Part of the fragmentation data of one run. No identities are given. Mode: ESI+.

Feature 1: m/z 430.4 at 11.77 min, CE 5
mz,intensity
71.6,16
240.3,15
248.3,23
311.3,100
321.8,22
340.4,22
344.9,25
354.9,16
430.4,63
430.4,26

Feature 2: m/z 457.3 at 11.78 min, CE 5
mz,intensity
148.0,29
329.1,26
331.6,36
337.1,52
355.2,18
425.3,49
425.3,76
427.3,27
457.3,100
457.3,25

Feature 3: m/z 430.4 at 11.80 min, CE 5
mz,intensity
105.1,4
152.1,2
223.2,5
266.8,5
311.3,20
311.3,7
312.3,2
313.0,3
352.5,4
430.4,100

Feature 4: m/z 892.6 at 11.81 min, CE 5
mz,intensity
83.0,26
106.2,31
113.0,47
163.9,28
416.4,26
422.7,28
573.6,26
875.5,24
892.6,100
892.6,100

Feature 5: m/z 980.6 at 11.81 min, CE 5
mz,intensity
249.3,19
392.5,15
469.0,23
482.3,17
615.3,26
616.3,17
697.6,17
698.1,29
822.2,16
980.6,100

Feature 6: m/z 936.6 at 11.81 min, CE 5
mz,intensity
111.8,7
158.6,9
388.3,14
718.1,7
775.8,10
791.9,7
846.8,13
902.2,12
916.2,9
936.6,100

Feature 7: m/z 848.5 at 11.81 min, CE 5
mz,intensity
89.1,14
133.1,15
153.1,18
286.5,14
373.2,19
403.3,25
552.9,18
684.9,16
734.3,16
848.5,100

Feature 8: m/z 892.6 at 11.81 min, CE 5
mz,intensity
133.8,19
152.6,13
455.0,9
537.9,20
601.4,12
618.2,20
735.3,13
775.9,22
892.6,100
892.7,13

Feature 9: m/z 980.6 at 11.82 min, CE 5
mz,intensity
361.1,16
519.6,22
635.8,17
778.2,31
894.6,26
942.6,16
975.7,18
980.4,18
980.6,100
980.6,32

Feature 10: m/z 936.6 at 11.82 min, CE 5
mz,intensity
112.0,11
176.1,13
265.2,10
463.3,21
535.0,22
641.7,11
770.3,13
838.5,9
844.6,14
936.6,100

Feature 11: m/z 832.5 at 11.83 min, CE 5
mz,intensity
296.5,84
416.9,70
419.5,97
497.7,79
535.7,73
615.0,84
617.7,100
696.4,85
807.3,85
832.5,82

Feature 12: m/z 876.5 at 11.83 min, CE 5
mz,intensity
269.2,38
484.4,27
530.0,69
579.8,100
643.4,30
685.9,29
697.8,34
790.7,30
799.5,34
876.5,32

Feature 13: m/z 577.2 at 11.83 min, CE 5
mz,intensity
67.9,41
175.0,39
234.6,29
261.2,33
327.4,33
371.3,39
407.3,35
524.3,28
577.2,100
577.2,94

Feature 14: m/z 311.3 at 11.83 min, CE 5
mz,intensity
187.0,41
212.0,61
235.1,100
239.2,34
245.1,46
270.1,37
311.3,83
311.3,26

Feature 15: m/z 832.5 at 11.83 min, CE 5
mz,intensity
416.3,100
481.8,20
483.4,26
601.6,43
611.4,43
614.3,49
719.6,31
742.1,27
787.1,57
832.5,44

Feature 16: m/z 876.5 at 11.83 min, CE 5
mz,intensity
63.0,37
371.4,38
400.9,30
433.0,23
433.0,50
511.5,55
525.2,38
820.5,23
876.2,28
876.5,100

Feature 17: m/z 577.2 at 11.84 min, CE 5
mz,intensity
106.7,5
392.2,17
479.3,6
536.9,24
549.7,8
577.2,100
577.4,6

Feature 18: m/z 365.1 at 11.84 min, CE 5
mz,intensity
55.8,5
80.8,3
89.5,4
238.7,4
256.5,2
269.4,6
283.1,3
342.3,3
357.8,3
365.1,100

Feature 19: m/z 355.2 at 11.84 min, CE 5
mz,intensity
56.1,26
98.7,35
119.1,27
158.3,25
197.0,71
227.6,30
273.2,42
287.2,45
322.2,28
355.2,100

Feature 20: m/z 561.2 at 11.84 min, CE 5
mz,intensity
73.7,17
77.0,9
387.4,9
430.8,13
451.2,10
454.4,9
489.2,9
519.4,39
522.9,10
561.2,100

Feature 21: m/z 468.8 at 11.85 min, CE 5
mz,intensity
61.8,28
191.5,31
234.3,14
362.8,29
368.6,15
404.5,21
407.9,100
425.2,17
428.5,14
455.1,18

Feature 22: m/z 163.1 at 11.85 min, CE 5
mz,intensity
105.0,76
117.0,33
163.0,20
163.1,23
163.1,100
163.1,19

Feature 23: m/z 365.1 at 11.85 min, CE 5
mz,intensity
195.0,1
267.3,1
295.2,2
297.2,1
324.2,1
349.1,1
365.1,100
365.2,1
365.2,1

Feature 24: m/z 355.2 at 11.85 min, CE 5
mz,intensity
118.0,25
144.0,27
199.1,55
241.1,29
255.1,29
256.1,24
299.2,25
344.5,19
355.2,100

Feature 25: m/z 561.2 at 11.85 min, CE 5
mz,intensity
53.1,4
57.4,4
138.4,5
290.8,5
348.7,5
374.6,4
561.2,100
561.4,17

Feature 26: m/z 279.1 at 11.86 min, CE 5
mz,intensity
133.1,4
144.4,3
149.1,5
185.6,4
201.0,15
202.1,6
211.4,4
237.9,4
241.9,5
279.1,100

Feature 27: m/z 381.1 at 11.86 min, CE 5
mz,intensity
59.3,28
66.9,36
69.7,23
178.4,51
198.0,13
257.1,22
309.0,31
325.0,13
377.3,25
381.1,100

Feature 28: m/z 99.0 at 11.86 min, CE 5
mz,intensity
81.0,100
91.5,51

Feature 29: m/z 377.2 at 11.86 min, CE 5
mz,intensity
257.1,6
258.6,7
275.1,6
277.1,9
321.1,10
363.3,9
377.2,100

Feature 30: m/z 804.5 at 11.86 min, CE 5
mz,intensity
92.1,25
269.2,45
473.9,28
530.0,81
592.9,23
634.9,52
654.1,25
801.2,23
804.5,100
804.5,87

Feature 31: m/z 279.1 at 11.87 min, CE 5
mz,intensity
131.1,3
185.0,4
201.0,45
202.0,4
206.3,2
214.3,3
265.3,16
279.1,100
279.2,13
279.2,3

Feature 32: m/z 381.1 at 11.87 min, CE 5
mz,intensity
137.1,14
191.4,35
254.1,13
265.9,11
325.5,16
365.3,12
381.1,100
381.2,12
381.3,14

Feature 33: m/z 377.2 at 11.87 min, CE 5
mz,intensity
95.1,27
271.4,17
284.1,32
293.1,36
340.8,45
377.2,32
377.2,100

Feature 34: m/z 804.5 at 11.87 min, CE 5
mz,intensity
460.8,13
567.0,10
590.3,10
730.5,9
788.5,10
792.5,13
804.5,7
804.5,100

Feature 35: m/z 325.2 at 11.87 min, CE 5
mz,intensity
53.9,88
65.4,70
67.3,48
83.3,47
118.9,51
143.6,74
160.5,51
234.1,47
295.2,64
325.2,100

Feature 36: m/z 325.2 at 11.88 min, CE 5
mz,intensity
68.4,11
112.4,9
138.8,14
141.8,17
214.9,14
228.3,9
293.2,19
307.1,18
323.4,10
325.2,100

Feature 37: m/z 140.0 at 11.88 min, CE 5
mz,intensity
55.3,20
80.8,18
99.0,59
101.0,26
101.0,100
111.5,20
124.3,28
124.7,21
140.0,30
140.1,18

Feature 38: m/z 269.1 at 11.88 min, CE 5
mz,intensity
103.0,11
109.1,17
121.2,20
182.0,12
225.0,11
230.6,12
240.1,12
241.1,17
241.1,33
269.1,100

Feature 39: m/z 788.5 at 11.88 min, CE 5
mz,intensity
257.4,32
362.8,27
402.2,27
454.4,24
697.1,21
745.5,18
788.2,21
788.4,21
788.5,79
788.5,100

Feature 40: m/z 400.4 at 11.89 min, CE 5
mz,intensity
53.7,26
196.4,74
283.3,37
311.3,100
312.3,77
320.8,29
329.7,23
369.3,23
400.1,36
400.4,37

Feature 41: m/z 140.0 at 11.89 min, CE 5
mz,intensity
83.7,29
91.6,21
99.0,100
104.9,16
117.0,16
140.0,45
140.0,64
140.0,41
140.2,19

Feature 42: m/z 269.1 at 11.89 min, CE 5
mz,intensity
143.1,18
168.0,30
177.6,19
213.0,18
218.9,33
241.1,51
248.9,30
251.1,47
269.1,100
269.1,34

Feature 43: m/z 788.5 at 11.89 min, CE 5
mz,intensity
107.7,26
253.0,19
329.0,12
340.0,17
728.0,40
766.1,12
775.6,15
788.5,100

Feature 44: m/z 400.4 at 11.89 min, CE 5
mz,intensity
59.6,12
174.1,36
240.0,15
271.8,12
293.1,22
311.3,24
312.3,19
312.3,46
320.9,13
400.4,100

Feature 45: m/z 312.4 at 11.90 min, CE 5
mz,intensity
55.9,68
60.6,86
123.8,96
125.1,100
128.2,80
172.1,77
223.8,77
254.6,77
256.6,82
312.4,89

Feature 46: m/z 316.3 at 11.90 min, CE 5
mz,intensity
69.7,29
92.5,41
102.0,41
129.2,38
187.1,26
246.8,33
254.9,27
276.1,26
292.1,100
316.3,53

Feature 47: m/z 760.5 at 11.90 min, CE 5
mz,intensity
119.2,41
373.3,51
396.2,40
440.6,37
459.9,100
462.7,68
552.6,62
702.3,62
760.5,64
760.6,38

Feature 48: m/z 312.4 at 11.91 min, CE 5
mz,intensity
85.0,14
151.3,14
162.3,30
226.5,19
256.8,15
267.1,14
297.3,48
309.3,14
312.3,22
312.4,100

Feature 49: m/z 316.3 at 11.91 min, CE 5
mz,intensity
74.3,23
116.0,15
131.1,23
244.5,14
249.1,9
316.3,100
316.3,36

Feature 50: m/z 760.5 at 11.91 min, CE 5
mz,intensity
94.5,100
177.1,23
238.5,26
378.5,21
649.4,25
685.7,38
720.7,23
753.5,27
760.5,27
760.5,56

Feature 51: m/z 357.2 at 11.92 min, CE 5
mz,intensity
91.3,49
93.0,49
116.2,52
119.0,52
179.0,100
242.0,51
325.9,89
335.6,77
339.2,63
355.2,72

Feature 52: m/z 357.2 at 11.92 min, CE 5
mz,intensity
179.0,74
197.0,46
228.6,80
237.1,55
255.1,100
256.8,42
305.5,43
325.2,78
357.2,55
357.2,58

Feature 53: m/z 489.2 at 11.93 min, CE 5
mz,intensity
144.6,27
178.8,27
292.8,34
353.0,21
404.6,23
447.3,21
475.9,42
478.0,22
489.2,100
489.2,66

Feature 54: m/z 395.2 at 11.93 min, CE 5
mz,intensity
145.3,45
200.9,47
237.1,55
299.2,52
301.5,38
322.9,39
357.2,55
363.1,42
378.0,47
387.0,100

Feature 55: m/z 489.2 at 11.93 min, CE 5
mz,intensity
112.8,13
197.4,8
257.6,16
261.5,23
313.3,25
322.2,14
326.7,18
472.9,10
482.8,26
489.2,100

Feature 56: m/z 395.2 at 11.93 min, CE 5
mz,intensity
55.0,91
199.1,43
205.3,69
258.6,48
333.8,48
357.2,55
395.2,100
395.2,45
395.5,48
395.6,52

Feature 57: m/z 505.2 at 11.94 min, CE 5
mz,intensity
60.5,43
77.3,82
137.3,63
151.3,65
211.6,50
336.9,63
363.8,59
452.2,49
467.1,44
505.2,100

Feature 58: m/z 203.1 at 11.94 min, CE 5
mz,intensity
61.8,89
147.1,83
161.1,67
165.1,64
169.1,58
170.1,64
188.5,100
189.1,61
203.1,59
203.1,90

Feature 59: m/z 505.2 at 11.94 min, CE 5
mz,intensity
95.4,16
237.3,18
283.1,13
331.3,14
349.2,13
383.5,17
401.2,12
409.2,28
420.4,27
505.2,100

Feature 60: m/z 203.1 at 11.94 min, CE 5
mz,intensity
84.0,17
116.9,26
125.0,25
129.1,17
144.6,25
145.1,40
162.1,22
203.1,100
203.5,47

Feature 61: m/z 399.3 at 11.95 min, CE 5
mz,intensity
119.3,39
119.6,55
199.1,40
227.2,41
262.2,42
287.0,44
299.2,62
299.8,38
310.1,100
312.3,40

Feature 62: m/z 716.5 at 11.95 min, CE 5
mz,intensity
170.6,64
241.5,46
360.2,46
426.8,64
528.6,88
540.6,49
570.8,65
673.5,52
716.4,61
716.5,100

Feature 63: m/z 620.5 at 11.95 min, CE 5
mz,intensity
66.8,18
168.7,27
200.6,100
233.2,31
338.9,40
467.1,44
545.1,23
584.5,19
612.1,21
620.4,59

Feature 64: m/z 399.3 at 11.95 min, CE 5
mz,intensity
59.7,23
221.1,33
222.1,26
284.3,23
299.2,47
311.3,41
340.2,22
384.3,16
399.3,44
399.3,100

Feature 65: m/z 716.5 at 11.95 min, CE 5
mz,intensity
120.5,49
168.6,43
170.4,21
175.1,29
175.3,19
593.0,18
699.4,38
707.5,21
716.4,100
716.7,18

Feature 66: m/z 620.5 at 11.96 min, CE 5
mz,intensity
63.2,100
502.6,38
518.4,38
587.7,52
603.4,40
620.4,40
620.5,34

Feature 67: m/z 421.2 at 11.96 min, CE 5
mz,intensity
118.3,9
124.8,26
144.1,9
190.6,10
275.9,13
321.2,14
402.4,11
416.4,11
421.2,100
421.3,17

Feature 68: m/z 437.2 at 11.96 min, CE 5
mz,intensity
101.6,10
221.7,13
283.7,17
315.1,12
339.0,10
408.7,17
411.1,29
419.5,21
423.4,15
437.2,100

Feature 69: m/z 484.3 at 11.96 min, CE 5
mz,intensity
73.0,10
153.1,10
171.1,9
225.1,66
395.2,100
396.2,41
424.8,14
468.4,19
473.4,17
484.3,40

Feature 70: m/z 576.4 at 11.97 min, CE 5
mz,intensity
120.7,15
122.1,18
145.0,43
279.3,15
399.8,16
423.3,15
443.8,24
544.4,32
559.4,15
576.4,100

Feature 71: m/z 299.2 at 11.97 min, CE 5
mz,intensity
145.1,20
181.1,34
199.1,100
207.1,44
217.9,45
225.1,74
225.2,21
283.2,22
299.2,31

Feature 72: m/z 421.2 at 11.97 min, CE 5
mz,intensity
72.1,12
104.0,6
147.0,5
239.1,7
321.1,7
322.6,12
323.2,6
382.2,7
403.0,8
421.2,100

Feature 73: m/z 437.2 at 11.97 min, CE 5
mz,intensity
128.6,21
144.6,21
145.3,21
164.8,18
202.3,16
437.2,48
437.2,100
437.6,29

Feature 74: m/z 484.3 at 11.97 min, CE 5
mz,intensity
55.0,11
155.1,6
225.1,47
395.2,100
396.2,9
396.2,16
396.8,7
467.2,19
484.2,7
484.3,38

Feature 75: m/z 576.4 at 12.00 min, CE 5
mz,intensity
61.5,11
98.0,8
293.7,8
457.7,13
546.0,21
558.4,18
559.4,20
576.4,29
576.4,100
576.4,11

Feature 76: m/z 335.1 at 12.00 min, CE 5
mz,intensity
87.1,1
140.0,1
179.7,2
250.5,3
289.7,1
315.5,2
329.1,3
331.1,3
331.1,1
335.1,100

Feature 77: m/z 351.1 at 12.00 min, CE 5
mz,intensity
93.7,5
104.1,10
110.1,10
127.7,10
143.2,5
192.3,5
281.0,14
327.1,5
332.4,8
351.1,100

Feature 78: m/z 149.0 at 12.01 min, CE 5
mz,intensity
93.0,14
115.5,28
121.0,38
137.1,14
149.0,81
149.0,100
149.1,33

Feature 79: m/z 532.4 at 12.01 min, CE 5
mz,intensity
66.8,13
179.0,11
219.0,11
240.6,14
403.2,11
404.2,21
455.9,12
515.4,14
518.9,13
532.4,100

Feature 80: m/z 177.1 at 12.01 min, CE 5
mz,intensity
97.0,32
113.7,87
147.0,38
151.0,79
155.2,62
161.1,100
177.1,89

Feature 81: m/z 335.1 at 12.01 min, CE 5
mz,intensity
82.7,1
109.1,1
156.0,1
158.4,1
221.0,1
294.9,1
317.3,1
334.8,1
335.1,1
335.1,100

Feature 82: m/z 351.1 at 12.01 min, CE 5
mz,intensity
64.7,6
281.9,2
314.2,3
343.5,4
351.1,3
351.1,100
351.1,4

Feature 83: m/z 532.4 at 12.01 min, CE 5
mz,intensity
147.1,25
359.2,32
392.2,27
418.5,20
463.8,29
515.4,92
515.4,27
532.0,23
532.3,26
532.4,100

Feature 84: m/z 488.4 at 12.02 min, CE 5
mz,intensity
165.1,13
295.1,15
303.1,14
307.5,13
308.4,24
471.3,59
471.3,29
472.3,31
488.3,21
488.4,100

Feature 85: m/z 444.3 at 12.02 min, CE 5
mz,intensity
121.1,25
147.1,18
165.1,13
177.1,20
177.1,20
315.2,69
333.3,14
427.3,47
428.3,40
444.3,100

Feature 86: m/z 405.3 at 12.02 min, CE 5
mz,intensity
57.3,4
192.9,4
206.1,4
291.2,4
291.2,7
291.9,5
365.9,5
387.3,7
405.3,100
405.3,14

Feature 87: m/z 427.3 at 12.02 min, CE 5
mz,intensity
121.1,58
227.1,45
284.9,52
293.1,67
315.2,100
325.5,92
427.3,40

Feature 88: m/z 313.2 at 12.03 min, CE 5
mz,intensity
70.2,23
76.0,42
91.1,35
124.9,14
131.1,32
149.0,100
195.0,28
313.2,23
313.2,62
313.2,27

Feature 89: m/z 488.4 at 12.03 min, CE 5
mz,intensity
107.1,7
121.1,9
177.1,11
205.9,8
359.2,17
359.2,20
471.3,45
474.5,14
488.2,8
488.4,100

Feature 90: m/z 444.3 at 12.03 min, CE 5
mz,intensity
89.1,28
133.1,23
209.1,22
277.2,18
311.3,21
315.2,38
316.2,38
427.3,100
428.3,16
444.3,40

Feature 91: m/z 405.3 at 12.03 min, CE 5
mz,intensity
169.1,13
171.1,5
183.1,6
292.1,5
293.1,7
356.8,5
367.1,7
373.3,7
391.3,10
405.3,100

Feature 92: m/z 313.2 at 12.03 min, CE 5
mz,intensity
89.1,7
94.6,10
103.1,12
149.0,18
182.9,6
257.2,5
262.8,5
275.0,8
310.9,7
313.2,100

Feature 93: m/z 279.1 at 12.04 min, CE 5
mz,intensity
95.1,8
170.0,5
173.1,4
197.1,6
201.0,44
202.1,5
213.9,4
235.5,4
273.3,9
279.1,100

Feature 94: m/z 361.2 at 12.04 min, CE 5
mz,intensity
79.0,5
122.4,11
162.7,5
224.1,7
234.0,6
296.7,5
324.2,5
340.1,10
361.2,29
361.2,100

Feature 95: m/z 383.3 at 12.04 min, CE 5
mz,intensity
161.1,21
233.0,14
271.2,100
272.2,32
299.5,20
304.8,36
322.8,13
359.1,13
383.3,13
383.3,15

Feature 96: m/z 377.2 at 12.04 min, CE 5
mz,intensity
81.2,7
135.1,22
251.1,6
304.3,8
360.2,6
364.0,5
377.2,100

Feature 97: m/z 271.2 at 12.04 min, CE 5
mz,intensity
103.1,67
121.1,100
149.0,38
175.1,36
183.7,60
193.7,43
216.1,38
253.7,45
271.0,36
271.2,43

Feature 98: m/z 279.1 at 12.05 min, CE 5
mz,intensity
134.9,2
154.1,3
201.0,16
202.0,5
239.0,5
241.9,5
258.2,2
279.1,100
279.2,2
279.4,2

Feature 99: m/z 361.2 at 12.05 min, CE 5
mz,intensity
105.0,14
130.4,8
254.7,14
256.1,6
346.3,5
357.9,5
361.2,100

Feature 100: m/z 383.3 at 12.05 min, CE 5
mz,intensity
71.1,42
89.1,33
121.1,78
165.1,51
250.4,97
298.1,61
320.6,100
383.2,36
383.2,45
383.3,65

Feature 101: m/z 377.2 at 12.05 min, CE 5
mz,intensity
145.1,10
163.1,17
287.2,7
294.1,16
337.2,7
339.2,25
360.2,20
377.1,9
377.2,100

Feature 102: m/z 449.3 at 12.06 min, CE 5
mz,intensity
77.9,11
91.1,15
112.2,11
113.4,10
147.2,11
170.7,11
259.6,14
314.1,13
398.6,16
449.3,100

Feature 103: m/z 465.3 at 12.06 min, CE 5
mz,intensity
145.1,11
254.9,9
257.2,16
270.3,11
303.1,14
336.9,11
436.8,12
449.4,16
451.0,16
465.3,100

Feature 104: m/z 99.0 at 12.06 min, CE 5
mz,intensity
82.3,100

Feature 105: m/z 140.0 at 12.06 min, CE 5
mz,intensity
63.9,40
99.0,20
99.0,100
101.0,33
140.1,75
140.1,49

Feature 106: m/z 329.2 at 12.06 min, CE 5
mz,intensity
103.1,69
133.6,74
214.9,38
276.5,49
278.1,100
289.0,56
304.8,41
329.2,51
329.2,64
329.3,74

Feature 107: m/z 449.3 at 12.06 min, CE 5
mz,intensity
70.9,7
113.1,13
241.2,11
274.3,18
368.0,7
408.2,8
432.4,8
449.3,100
449.3,8

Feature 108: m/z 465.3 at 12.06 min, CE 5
mz,intensity
66.0,16
180.1,19
368.1,29
428.1,12
431.4,15
465.3,100
465.3,63

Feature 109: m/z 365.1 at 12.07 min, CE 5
mz,intensity
75.6,59
84.5,43
92.0,42
114.9,44
127.7,57
240.2,42
261.8,42
311.1,49
327.2,47
365.1,100

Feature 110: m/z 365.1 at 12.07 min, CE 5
mz,intensity
67.6,11
83.2,14
124.2,14
185.7,25
218.9,29
246.3,17
319.7,15
327.1,14
343.1,12
365.1,100

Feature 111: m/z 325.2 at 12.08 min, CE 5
mz,intensity
55.1,65
109.0,62
110.6,62
150.1,69
160.9,67
196.9,62
203.6,100
216.4,93
219.7,60
295.2,75

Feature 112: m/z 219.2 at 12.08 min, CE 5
mz,intensity
83.1,21
85.0,14
103.1,62
141.1,17
153.4,26
161.1,36
163.1,15
167.3,14
219.2,100

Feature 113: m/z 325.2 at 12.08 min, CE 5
mz,intensity
140.4,80
175.8,73
180.0,87
187.0,63
200.1,93
209.3,77
243.9,80
325.2,93
325.4,100
325.5,87

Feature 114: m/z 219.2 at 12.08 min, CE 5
mz,intensity
123.1,30
149.1,29
164.1,26
164.4,50
180.3,28
219.2,100

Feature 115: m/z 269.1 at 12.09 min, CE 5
mz,intensity
58.1,19
82.2,18
86.5,20
96.9,36
120.3,26
207.4,25
223.1,32
232.2,16
269.0,17
269.1,100

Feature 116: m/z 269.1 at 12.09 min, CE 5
mz,intensity
83.9,41
102.0,15
187.2,14
211.1,19
211.1,17
230.2,14
241.1,14
259.5,22
269.1,100
269.3,28

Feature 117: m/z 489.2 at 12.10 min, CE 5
mz,intensity
124.5,15
128.5,8
153.7,14
268.5,10
308.8,13
421.5,8
438.3,13
458.7,10
461.2,9
489.2,100

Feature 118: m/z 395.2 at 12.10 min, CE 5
mz,intensity
88.2,26
153.2,31
164.8,38
166.0,23
180.5,32
185.0,24
274.9,25
284.8,30
361.9,100
380.4,42

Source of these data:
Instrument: Waters SYNAPT G2-S
